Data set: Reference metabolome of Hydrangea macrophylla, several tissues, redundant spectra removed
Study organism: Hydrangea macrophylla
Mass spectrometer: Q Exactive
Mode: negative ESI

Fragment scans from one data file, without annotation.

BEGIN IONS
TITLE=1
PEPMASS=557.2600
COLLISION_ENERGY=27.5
59.0125 100
71.0125 69
101.0232 59
85.0282 31
103.0389 27
73.0282 26
497.2387 26
89.0231 25
125.0233 24
163.0604 21
161.0447 20
113.0233 16
119.0339 14
335.2237 14
87.0075 11
307.1043 11
83.0126 10
191.0554 10
END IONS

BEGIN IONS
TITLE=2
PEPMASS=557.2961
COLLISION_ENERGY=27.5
209.1176 100
525.2701 86
169.1225 69
197.1176 62
59.0125 50
557.2950 39
359.2801 16
227.1283 13
526.2750 12
191.0553 10
151.1119 8
83.0489 7
163.1115 6
210.1209 5
71.0124 4
165.1275 4
83.0124 4
198.1204 4
END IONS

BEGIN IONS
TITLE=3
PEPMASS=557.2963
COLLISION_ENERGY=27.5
525.2703 100
197.1177 86
209.1177 64
179.1069 25
315.1447 15
526.2736 13
241.1080 10
227.1283 9
161.0965 9
69.0333 8
83.0490 7
163.1121 6
151.1116 5
297.1340 5
125.0960 5
557.2959 4
198.1206 4
210.1205 3
END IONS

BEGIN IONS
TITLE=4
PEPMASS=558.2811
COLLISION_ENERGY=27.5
78.9577 100
476.2781 63
152.9949 19
171.0054 19
96.9684 7
498.2481 6
477.2827 5
558.2735 4
69.8883 3
191.0555 2
279.2336 2
242.2200 2
59.0123 1
241.2169 1
402.2427 1
END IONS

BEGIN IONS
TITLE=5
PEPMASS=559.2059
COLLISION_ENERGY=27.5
559.2065 100
80.9639 50
225.0069 18
94.9796 12
164.9854 9
79.9560 8
152.9853 7
71.0124 5
122.9746 5
148.9899 5
78.9845 4
209.1180 4
101.0230 3
206.9961 3
125.0232 3
134.9746 3
527.1816 3
69.9708 2
END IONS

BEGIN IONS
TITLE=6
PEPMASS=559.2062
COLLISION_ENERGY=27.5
559.2062 100
80.9639 60
225.0070 19
94.9796 13
164.9854 13
79.9560 9
71.0125 8
152.9853 6
148.9905 6
78.9847 5
134.9746 5
209.1179 4
122.9746 3
125.0233 3
527.1788 3
299.0455 3
85.0281 3
106.9796 3
END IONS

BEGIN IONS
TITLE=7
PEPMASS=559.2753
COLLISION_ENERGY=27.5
163.0602 100
59.0125 83
101.0232 58
71.0125 39
89.0231 27
205.0709 27
73.0282 26
103.0389 23
191.0551 16
85.0281 16
119.0338 12
143.0340 11
87.0074 10
113.0232 9
265.0931 9
131.0340 8
145.0498 7
93.0331 6
END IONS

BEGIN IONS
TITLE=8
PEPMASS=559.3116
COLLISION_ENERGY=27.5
527.2861 100
209.1176 93
225.1126 77
181.1225 53
243.1233 52
207.1020 42
317.1605 35
163.1119 24
99.0076 22
227.1278 18
59.0124 17
191.0552 16
199.1330 15
125.0959 12
528.2894 11
83.0491 10
509.2746 9
299.1500 9
END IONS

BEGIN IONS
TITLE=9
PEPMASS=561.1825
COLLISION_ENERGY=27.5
561.1832 100
127.0390 63
329.0875 33
155.0339 23
67.0176 18
80.9639 17
93.0333 14
543.1764 13
173.0447 9
71.0125 8
225.0071 8
111.0442 7
101.0231 6
217.0709 5
59.0124 5
123.0438 5
95.0124 5
85.0282 5
END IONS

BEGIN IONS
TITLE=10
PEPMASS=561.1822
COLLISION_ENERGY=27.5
157.0497 100
561.1820 87
329.0875 38
155.0340 34
127.0390 33
93.0333 19
67.0176 15
121.0284 14
95.0125 10
173.0446 9
123.0440 8
101.0232 7
71.0126 7
59.0125 7
111.0440 5
89.0231 5
57.0332 5
471.1536 4
END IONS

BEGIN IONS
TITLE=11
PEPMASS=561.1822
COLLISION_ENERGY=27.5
155.0340 100
561.1821 69
95.0126 23
93.0333 15
173.0446 10
101.0232 9
123.0440 8
59.0125 8
71.0125 8
329.0882 5
89.0232 4
111.0441 4
67.0176 4
68.9969 3
156.0372 3
85.0282 2
119.0338 1
69.0332 1
END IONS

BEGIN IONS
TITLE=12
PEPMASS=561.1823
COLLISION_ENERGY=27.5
129.0183 100
173.0447 41
155.0340 21
561.1829 17
59.0125 15
57.0332 15
85.0282 14
71.0125 13
89.0232 12
101.0231 11
93.0333 9
123.0441 7
95.0126 7
191.0553 7
87.0074 5
68.9969 5
119.0339 4
113.0232 3
END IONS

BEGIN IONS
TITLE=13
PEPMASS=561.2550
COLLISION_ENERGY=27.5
561.2545 100
59.0125 34
89.0232 31
191.0552 24
113.0232 23
71.0125 23
149.0445 21
101.0233 16
133.0284 14
69.0332 13
85.0282 12
177.0184 12
131.0339 12
173.0446 11
93.0332 7
96.9588 6
73.0281 5
87.0074 5
END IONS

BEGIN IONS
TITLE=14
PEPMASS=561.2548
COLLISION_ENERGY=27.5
89.0231 100
149.0446 85
59.0125 79
71.0125 60
101.0232 43
131.0339 31
191.0554 21
73.0281 9
113.0233 9
85.0282 8
119.0339 6
87.0076 4
137.0963 4
58.0046 3
72.9917 3
311.0990 3
83.0125 2
96.9589 2
END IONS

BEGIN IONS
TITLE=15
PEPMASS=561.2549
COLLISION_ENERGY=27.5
149.0446 100
89.0231 93
96.9588 85
59.0125 72
71.0125 50
101.0231 48
131.0338 35
191.0552 33
99.0439 16
561.2561 12
113.0234 11
73.0281 9
85.0281 9
119.0337 8
87.0075 5
72.9918 4
311.0977 3
58.0046 3
END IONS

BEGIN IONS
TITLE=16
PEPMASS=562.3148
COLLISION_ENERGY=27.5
365.2693 100
562.3149 27
78.9577 23
279.1964 19
191.0552 12
366.2721 9
347.2581 7
59.0125 5
152.9943 4
199.1333 4
214.0478 4
70.0075 3
93.0331 3
61.9868 3
85.0644 3
140.0108 3
96.9682 2
171.0052 2
END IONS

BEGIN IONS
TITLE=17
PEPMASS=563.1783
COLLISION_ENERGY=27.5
191.0553 100
383.1134 59
371.1120 48
401.1237 41
59.0125 21
89.0232 19
93.0333 19
173.0449 18
71.0125 15
353.0662 15
149.0445 15
368.0894 13
85.0281 13
356.0887 11
101.0232 11
337.0714 9
339.0875 9
87.0075 8
END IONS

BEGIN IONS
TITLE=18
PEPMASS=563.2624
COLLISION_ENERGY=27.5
191.0552 100
173.0445 38
93.0333 33
59.0125 20
85.0282 11
233.0822 9
87.0074 8
71.0125 6
111.0440 6
192.0589 6
215.0704 5
135.0439 5
291.1967 5
449.1435 5
247.0971 4
67.0175 4
187.0761 4
137.0237 4
END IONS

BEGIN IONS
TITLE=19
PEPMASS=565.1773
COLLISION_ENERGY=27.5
565.1766 100
155.0340 66
161.0447 36
87.0075 34
333.0824 28
105.0182 26
95.0126 19
75.0074 16
71.0124 14
59.0124 13
127.0390 13
96.9589 12
85.0283 12
89.0230 11
223.0605 11
101.0232 11
149.0233 9
129.0180 9
END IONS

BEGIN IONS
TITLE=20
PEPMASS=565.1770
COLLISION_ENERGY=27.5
155.0341 100
565.1766 66
75.0074 47
95.0126 28
101.0234 8
333.0835 8
85.0283 8
59.0125 7
71.0125 7
129.0184 6
221.0656 5
113.0235 5
123.0437 5
89.0229 4
97.0283 4
177.0395 4
72.9916 4
96.9586 4
END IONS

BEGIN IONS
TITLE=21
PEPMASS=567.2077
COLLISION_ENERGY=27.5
71.0125 100
59.0125 98
507.1862 83
101.0232 70
361.1288 62
85.0282 47
161.0447 43
191.0552 43
73.0281 33
113.0232 31
89.0231 29
83.0125 21
93.0333 18
87.0074 14
119.0339 13
173.0457 11
99.0074 10
125.0232 10
END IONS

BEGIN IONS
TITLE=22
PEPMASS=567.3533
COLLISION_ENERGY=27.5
209.1175 100
307.1913 87
289.1810 52
227.1284 28
199.1332 16
123.0804 8
245.1895 8
308.1942 8
83.0490 8
139.1117 7
163.1122 6
59.0124 6
269.0702 5
309.1035 5
427.0603 5
96.9586 5
165.1273 5
290.1833 5
END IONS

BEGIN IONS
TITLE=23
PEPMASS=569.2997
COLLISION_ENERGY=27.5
569.2995 100
80.9639 71
94.9795 17
225.0069 16
164.9854 13
79.9560 9
71.0125 7
148.9907 7
78.9846 5
152.9856 5
134.9746 5
125.0231 4
299.0441 3
87.0076 3
106.9798 3
122.9748 3
206.9961 3
85.0282 3
END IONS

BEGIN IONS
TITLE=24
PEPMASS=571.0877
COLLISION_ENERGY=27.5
275.0349 100
190.9978 80
571.0877 67
305.0451 59
176.0107 58
290.0221 39
163.0026 33
556.0642 30
321.0397 27
191.0340 24
291.0292 20
246.0317 19
303.0295 19
277.0500 18
247.0396 17
177.0183 16
259.0401 16
206.0209 15
END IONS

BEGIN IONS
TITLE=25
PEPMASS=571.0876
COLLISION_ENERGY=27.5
190.9978 100
163.0027 83
571.0876 72
176.0106 64
191.0342 63
556.0643 22
305.0452 18
119.0127 16
319.0243 15
275.0353 15
91.0176 14
161.0233 14
206.0213 13
365.0666 12
177.0182 10
321.0398 10
291.0292 8
290.0219 8
END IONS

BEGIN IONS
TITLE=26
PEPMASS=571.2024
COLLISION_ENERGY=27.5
291.1238 100
175.0239 53
75.0074 52
185.0811 45
115.0025 37
191.0552 16
57.0332 16
71.0125 14
87.0075 14
59.0125 13
93.0333 10
135.0287 9
72.9917 8
139.0755 7
127.0388 7
123.0441 6
292.1268 6
101.0231 6
END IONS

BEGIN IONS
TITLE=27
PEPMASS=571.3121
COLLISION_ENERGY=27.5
209.1176 100
59.0125 39
176.0105 19
191.0342 17
227.1283 11
191.0549 11
171.1017 7
210.1211 5
83.0490 4
96.9589 3
163.1118 3
539.0618 3
61.9870 3
173.0447 3
165.1270 2
71.0124 2
190.9982 2
191.1069 2
END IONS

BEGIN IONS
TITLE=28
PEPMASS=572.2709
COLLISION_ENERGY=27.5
61.9870 100
191.0553 1
59.0125 1
END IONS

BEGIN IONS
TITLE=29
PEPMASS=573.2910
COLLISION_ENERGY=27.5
59.0125 100
89.0231 87
149.0445 85
71.0125 68
101.0232 50
513.2694 47
131.0339 46
191.0554 43
61.9871 24
113.0230 15
85.0282 14
73.0282 11
87.0074 11
119.0337 11
93.0335 7
514.2740 7
72.9917 6
161.0447 6
END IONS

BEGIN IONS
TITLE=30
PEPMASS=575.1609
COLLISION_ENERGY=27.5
125.0233 100
155.0340 65
101.0232 48
471.1542 43
93.0332 42
69.0332 41
87.0074 35
109.0284 32
123.0440 32
71.0125 31
137.0234 31
80.9638 28
97.0281 28
575.1544 27
59.0124 25
95.0126 20
153.0185 20
68.9968 19
END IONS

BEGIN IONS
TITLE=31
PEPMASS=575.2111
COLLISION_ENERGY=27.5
209.1176 100
575.2106 77
152.9949 54
78.9577 41
241.0114 22
227.1283 9
96.9684 7
83.0490 6
315.0481 5
223.0005 5
210.1204 5
163.1117 5
543.1790 5
191.0549 5
165.1273 4
59.0125 4
71.0125 4
80.9639 3
END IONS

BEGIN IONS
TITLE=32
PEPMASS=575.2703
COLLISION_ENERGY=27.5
59.0125 100
71.0125 72
101.0232 58
191.0553 47
163.0603 44
125.0234 43
89.0231 38
103.0388 35
85.0282 33
307.1032 27
73.0282 27
207.1381 25
119.0338 19
575.2735 18
69.0332 18
57.0332 16
113.0232 12
247.0820 12
END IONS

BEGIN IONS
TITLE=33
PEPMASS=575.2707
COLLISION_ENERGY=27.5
413.2179 100
69.0332 35
191.0553 34
71.0125 26
185.0085 26
59.0125 24
101.0233 18
85.0283 17
99.0075 12
89.0232 11
414.2207 11
113.0232 10
93.0333 9
97.0283 9
235.1698 8
73.0282 7
96.9588 5
173.0446 5
END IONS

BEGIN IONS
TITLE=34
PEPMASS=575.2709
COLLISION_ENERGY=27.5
163.0602 100
59.0125 72
101.0232 51
71.0125 25
89.0231 23
73.0281 21
103.0389 20
205.0710 17
119.0338 11
85.0281 10
143.0338 10
265.0930 8
131.0338 7
145.0496 7
191.0553 6
87.0074 6
72.9919 5
80.9639 4
END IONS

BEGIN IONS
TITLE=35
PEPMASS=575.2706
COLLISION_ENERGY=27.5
163.0602 100
59.0125 89
101.0232 62
73.0281 32
71.0125 29
103.0388 26
89.0231 25
205.0710 19
85.0282 15
119.0338 14
87.0074 11
143.0340 11
145.0497 8
131.0339 7
265.0931 6
115.0389 6
72.9917 5
87.0439 4
END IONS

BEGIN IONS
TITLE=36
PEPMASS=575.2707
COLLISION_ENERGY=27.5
575.2695 100
71.0125 58
59.0125 53
101.0232 38
515.2495 38
191.0553 33
85.0282 25
89.0231 25
73.0281 18
113.0234 16
369.1908 11
161.0447 11
87.0074 11
93.0332 10
83.0125 9
119.0340 9
99.0074 8
163.0602 7
END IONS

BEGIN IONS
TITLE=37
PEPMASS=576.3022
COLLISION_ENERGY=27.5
61.9870 100
278.2198 4
78.9577 3
279.2236 3
277.2168 2
59.0125 2
280.2270 1
191.0561 1
END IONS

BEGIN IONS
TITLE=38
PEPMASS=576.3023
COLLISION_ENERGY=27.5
61.9870 100
278.2203 7
279.2235 4
277.2169 3
59.0125 2
280.2263 2
80.9639 1
END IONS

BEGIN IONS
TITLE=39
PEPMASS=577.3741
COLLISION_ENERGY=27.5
197.1176 100
279.2327 99
577.3746 69
179.1068 35
315.1447 21
161.0960 15
241.1084 14
297.1364 10
151.1115 9
223.0967 9
69.0333 8
280.2368 8
198.1210 7
123.0804 4
71.0488 4
57.0331 3
149.0963 2
127.0877 2
END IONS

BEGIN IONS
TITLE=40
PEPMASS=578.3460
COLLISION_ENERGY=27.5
279.2327 100
504.3093 67
80.9638 31
59.0125 23
78.9577 23
224.0689 9
225.0068 9
505.3130 8
280.2356 7
94.9795 7
79.9560 5
71.0124 3
164.9855 3
78.9846 3
61.9869 3
122.9746 3
168.0424 3
148.9904 2
END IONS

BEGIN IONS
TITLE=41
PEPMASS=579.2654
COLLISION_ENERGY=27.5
89.0231 100
149.0445 90
59.0125 82
71.0125 62
101.0232 51
131.0339 33
191.0554 26
138.0185 13
113.0232 12
85.0282 11
96.9588 10
73.0282 8
87.0075 7
519.2436 6
72.9919 6
139.0219 6
119.0337 6
155.0340 4
END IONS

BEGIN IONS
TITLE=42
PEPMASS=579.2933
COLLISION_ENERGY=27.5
191.0553 100
93.0333 94
173.0446 66
449.1445 29
135.0443 25
178.0260 24
134.0362 21
59.0124 20
87.0073 19
67.0176 16
85.0281 16
111.0437 16
133.0289 15
137.0235 13
71.0125 12
177.0187 12
275.0930 12
61.9871 11
END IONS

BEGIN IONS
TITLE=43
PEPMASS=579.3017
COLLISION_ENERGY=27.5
579.3015 100
59.0125 65
71.0125 60
89.0231 42
101.0232 39
417.2490 29
113.0232 22
85.0282 21
119.0338 17
161.0446 12
191.0554 12
73.0282 10
179.0552 9
83.0125 7
143.0339 5
95.0126 4
99.0074 4
72.9918 4
END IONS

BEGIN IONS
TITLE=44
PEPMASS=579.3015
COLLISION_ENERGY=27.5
579.3013 100
59.0125 62
71.0125 50
89.0231 42
101.0232 33
417.2492 31
119.0338 19
113.0232 19
85.0282 17
191.0553 12
161.0444 11
179.0553 9
73.0282 7
83.0125 5
95.0125 5
143.0340 4
99.0074 4
87.0075 3
END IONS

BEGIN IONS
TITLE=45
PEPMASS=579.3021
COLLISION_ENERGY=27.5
579.3019 100
59.0125 92
89.0232 65
71.0125 60
101.0232 45
119.0340 32
113.0234 24
417.2492 18
191.0555 17
85.0282 15
179.0555 15
161.0448 6
83.0126 6
72.9919 5
143.0340 5
58.0047 5
93.0334 5
73.0283 4
END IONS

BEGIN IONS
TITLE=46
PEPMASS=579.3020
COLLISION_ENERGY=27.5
59.0125 100
579.3010 92
89.0231 70
71.0125 68
101.0232 43
119.0338 33
191.0553 27
113.0232 25
85.0282 19
417.2492 17
179.0551 15
161.0446 8
93.0332 8
143.0341 6
87.0074 6
72.9917 6
73.0281 6
95.0125 6
END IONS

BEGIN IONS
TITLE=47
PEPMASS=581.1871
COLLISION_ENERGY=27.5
223.0606 100
419.1340 87
165.0548 69
208.0371 56
389.1604 52
149.0234 48
164.0470 47
150.0313 44
151.0391 36
181.0499 25
581.1820 21
195.0656 20
191.0552 17
87.0075 13
193.0133 13
265.0717 13
420.1380 12
179.0706 12
END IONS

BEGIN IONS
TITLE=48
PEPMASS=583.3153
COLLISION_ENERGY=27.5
583.3154 100
80.9639 68
225.0070 16
94.9796 16
164.9854 13
79.9560 11
71.0125 7
148.9904 6
78.9846 6
152.9854 6
134.9748 5
122.9748 4
299.0435 4
85.0283 3
106.9800 3
283.2649 3
206.9966 2
101.0234 2
END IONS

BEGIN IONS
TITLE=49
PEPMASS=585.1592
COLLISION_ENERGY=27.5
113.0232 100
179.0553 41
585.1593 40
89.0232 35
101.0232 33
71.0125 30
85.0281 25
59.0124 25
191.0550 19
143.0340 17
119.0336 16
459.1498 14
297.0983 10
567.2625 10
380.1586 10
161.0448 9
68.9969 9
96.9590 9
END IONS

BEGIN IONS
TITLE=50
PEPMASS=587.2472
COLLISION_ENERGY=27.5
389.2178 100
191.0553 18
59.0125 11
71.0125 10
390.2213 8
587.2488 6
93.0332 6
96.9588 5
101.0231 5
85.0281 5
173.0447 5
89.0231 4
227.1641 4
87.0073 3
371.2067 3
135.0440 3
73.0282 2
69.0331 2
END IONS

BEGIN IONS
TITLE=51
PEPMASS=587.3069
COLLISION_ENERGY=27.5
291.1965 100
165.1277 15
253.0927 15
59.0125 12
292.1998 8
247.2064 7
101.0232 5
191.0556 5
71.0125 4
273.1858 4
89.0231 4
171.1022 3
61.9872 2
85.0281 2
113.0230 2
161.0447 2
173.0450 2
197.1176 1
END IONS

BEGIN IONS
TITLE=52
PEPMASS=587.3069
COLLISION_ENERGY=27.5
291.1964 100
59.0125 19
253.0922 14
165.1276 14
191.0553 13
71.0125 9
292.2004 8
101.0232 7
247.2073 6
89.0232 5
61.9870 5
171.1019 5
93.0333 4
273.1851 4
527.2858 4
85.0281 4
209.1176 3
113.0232 3
END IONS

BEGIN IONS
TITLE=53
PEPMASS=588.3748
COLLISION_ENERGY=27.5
59.0125 100
89.0231 81
71.0125 65
101.0232 49
119.0339 43
588.3750 36
408.3116 34
113.0232 27
225.2217 18
93.0333 17
426.3216 16
179.0550 16
270.2440 12
85.0281 11
75.0074 10
390.3007 10
271.2262 9
143.0340 8
END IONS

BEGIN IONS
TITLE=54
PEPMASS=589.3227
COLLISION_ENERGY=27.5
209.1175 100
169.1225 79
525.2701 61
557.2966 54
197.1176 53
589.3227 51
61.9870 19
191.0549 14
227.1281 12
59.0125 12
83.0489 10
526.2714 8
558.3019 7
71.0124 6
210.1218 6
151.1118 6
163.1114 6
101.0232 5
END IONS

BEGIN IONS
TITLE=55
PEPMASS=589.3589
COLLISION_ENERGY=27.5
171.1017 100
417.2498 5
71.0124 4
191.0553 4
172.1052 4
59.0125 4
89.0231 3
101.0230 3
96.9588 2
85.0282 2
161.0450 2
127.1120 2
93.0333 2
113.0234 2
529.2673 1
173.0445 1
119.0338 1
125.0961 1
END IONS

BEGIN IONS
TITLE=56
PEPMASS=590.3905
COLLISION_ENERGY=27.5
59.0125 100
89.0231 72
590.3902 64
71.0125 61
410.3271 42
101.0231 41
119.0338 38
113.0232 23
428.3375 16
179.0551 14
225.2217 13
85.0282 11
126.0913 8
143.0339 7
271.2271 6
72.9918 6
411.3306 6
161.0447 5
END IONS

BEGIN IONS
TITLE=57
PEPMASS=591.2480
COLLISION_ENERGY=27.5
591.2478 100
80.9639 68
61.9870 49
191.0553 32
225.0066 17
94.9796 17
164.9853 15
79.9560 14
71.0126 14
96.9588 13
59.0125 13
85.0283 10
93.0333 10
173.0449 7
101.0232 7
152.9852 6
78.9845 6
87.0074 5
END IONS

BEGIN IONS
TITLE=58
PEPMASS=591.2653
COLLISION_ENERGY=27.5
179.0552 100
89.0231 70
59.0125 63
101.0232 62
71.0125 53
119.0338 34
221.0662 30
161.0448 24
113.0233 24
85.0282 11
143.0342 11
131.0342 8
73.0281 7
87.0076 5
191.0553 4
58.0048 3
72.9920 3
149.0449 3
END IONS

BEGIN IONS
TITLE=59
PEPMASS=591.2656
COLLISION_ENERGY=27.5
179.0552 100
59.0125 89
89.0231 88
101.0231 70
71.0125 69
119.0338 31
221.0659 31
113.0233 27
161.0444 21
85.0283 13
73.0283 10
143.0340 9
131.0339 7
87.0078 7
125.0231 4
95.0126 4
191.0557 4
72.9919 4
END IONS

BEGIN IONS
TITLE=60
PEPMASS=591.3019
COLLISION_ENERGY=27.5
149.0445 100
89.0231 99
59.0125 95
71.0125 71
191.0554 58
101.0232 52
131.0339 42
531.2800 20
85.0283 18
96.9589 18
87.0074 17
93.0333 14
113.0233 12
73.0282 12
173.0446 11
171.1018 7
119.0335 7
72.9917 7
END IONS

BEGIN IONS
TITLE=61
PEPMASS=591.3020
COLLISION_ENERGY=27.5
89.0231 100
59.0125 91
149.0445 90
71.0125 75
531.2791 62
191.0553 61
101.0232 54
131.0339 49
69.0332 34
185.0085 26
85.0282 20
113.0231 18
87.0074 15
73.0281 13
119.0337 10
405.2467 10
173.0445 10
97.0282 9
END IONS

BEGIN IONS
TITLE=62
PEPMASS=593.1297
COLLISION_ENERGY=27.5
121.0284 100
209.0448 56
593.1293 9
549.1035 7
165.0183 4
505.1145 3
122.0318 3
210.0480 3
181.0650 3
225.0553 2
197.0599 2
383.0761 1
313.0715 1
417.0986 1
END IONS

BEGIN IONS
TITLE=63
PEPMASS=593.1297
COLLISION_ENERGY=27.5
121.0284 100
209.0448 65
80.9639 13
593.1254 5
165.0182 5
383.0764 5
225.0071 4
549.1043 4
191.0554 4
357.0622 3
79.9561 3
94.9796 3
210.0480 3
61.9869 2
181.0652 2
164.9852 2
122.0317 2
505.1146 2
END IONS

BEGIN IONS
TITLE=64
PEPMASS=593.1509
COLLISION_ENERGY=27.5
593.1505 100
284.0325 75
255.0296 56
227.0344 32
285.0396 32
61.9870 15
191.0553 8
101.0233 7
256.0350 7
59.0124 4
229.0499 3
155.0340 3
89.0230 3
151.0021 3
93.0333 3
211.0392 2
361.1125 2
228.0382 2
END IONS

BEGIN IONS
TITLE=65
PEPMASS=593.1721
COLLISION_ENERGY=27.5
112.9868 100
71.0126 68
59.0125 44
129.0184 44
99.0075 38
173.0086 36
111.0077 35
89.0231 33
85.0282 28
101.0232 23
145.0137 23
191.0555 23
163.0604 19
83.0126 17
57.0331 16
115.0026 14
68.9968 14
113.0232 11
END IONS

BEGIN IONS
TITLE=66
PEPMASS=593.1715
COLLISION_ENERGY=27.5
285.0399 100
284.0323 74
155.0339 69
255.0295 65
93.0333 61
125.0233 57
87.0074 56
227.0341 42
59.0125 41
137.0233 38
101.0231 31
71.0124 30
69.0332 26
85.0281 20
89.0232 19
97.0282 18
123.0439 17
143.0341 15
END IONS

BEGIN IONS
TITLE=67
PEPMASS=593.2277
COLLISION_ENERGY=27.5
90.9847 100
191.0552 7
163.0392 6
59.0125 3
71.0124 3
89.0232 3
119.0492 3
96.9588 2
101.0232 2
85.0282 1
149.0449 1
173.0449 1
93.0334 1
72.9918 1
113.0233 1
END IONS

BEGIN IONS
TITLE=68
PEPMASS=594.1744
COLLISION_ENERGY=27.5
372.1005 100
357.0771 58
59.0125 56
191.0554 32
373.1037 10
93.0333 7
173.0448 6
358.0804 6
85.0282 3
243.0214 3
87.0076 2
246.0758 2
71.0125 1
111.0438 1
192.0590 1
END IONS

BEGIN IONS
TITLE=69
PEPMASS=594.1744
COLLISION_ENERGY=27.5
372.1003 100
59.0125 76
357.0770 57
191.0553 9
373.1037 9
358.0804 5
243.0213 3
299.0187 2
246.0765 2
173.0447 2
300.0272 2
271.0250 1
85.0282 1
272.0248 1
END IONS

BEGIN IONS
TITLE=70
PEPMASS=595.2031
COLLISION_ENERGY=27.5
121.0284 100
191.0553 93
93.0333 30
173.0447 25
59.0125 23
227.0709 18
71.0125 12
85.0282 11
101.0232 8
429.1401 8
87.0075 8
163.0603 7
89.0232 6
103.0388 6
72.9917 6
125.0235 6
563.2169 5
307.1029 5
END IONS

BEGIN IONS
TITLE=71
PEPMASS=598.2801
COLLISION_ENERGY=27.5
306.0763 100
143.0452 57
128.0341 38
191.0552 36
272.0885 32
254.0779 19
74.0234 16
93.0333 15
99.0551 15
160.0063 14
173.0445 13
179.0452 12
210.0879 12
288.0657 10
581.2237 10
598.2789 9
563.2106 8
58.0284 8
END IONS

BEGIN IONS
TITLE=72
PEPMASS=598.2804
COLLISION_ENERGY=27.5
272.0886 100
143.0452 88
128.0342 68
254.0778 57
598.2797 36
74.0234 28
179.0453 24
99.0551 23
210.0877 23
58.0285 13
191.0554 13
86.0234 11
146.0448 10
135.0551 9
171.1019 9
580.2715 8
209.1174 7
325.1838 7
END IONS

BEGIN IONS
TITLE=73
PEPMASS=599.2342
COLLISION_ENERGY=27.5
69.0332 100
185.0083 84
191.0552 32
99.0075 24
97.0282 20
93.0332 14
173.0446 12
599.2337 10
141.0183 10
581.2233 9
563.2148 8
413.2180 7
85.0282 6
55.0175 5
59.0125 5
71.0125 4
67.0175 4
87.0074 4
END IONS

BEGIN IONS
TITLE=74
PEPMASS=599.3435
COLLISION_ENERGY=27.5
229.1440 100
191.0553 8
211.1335 6
230.1474 6
127.1117 2
171.1016 2
209.1183 2
93.0331 2
173.0442 1
59.0124 1
167.1432 1
85.0281 1
581.2207 1
125.0961 1
END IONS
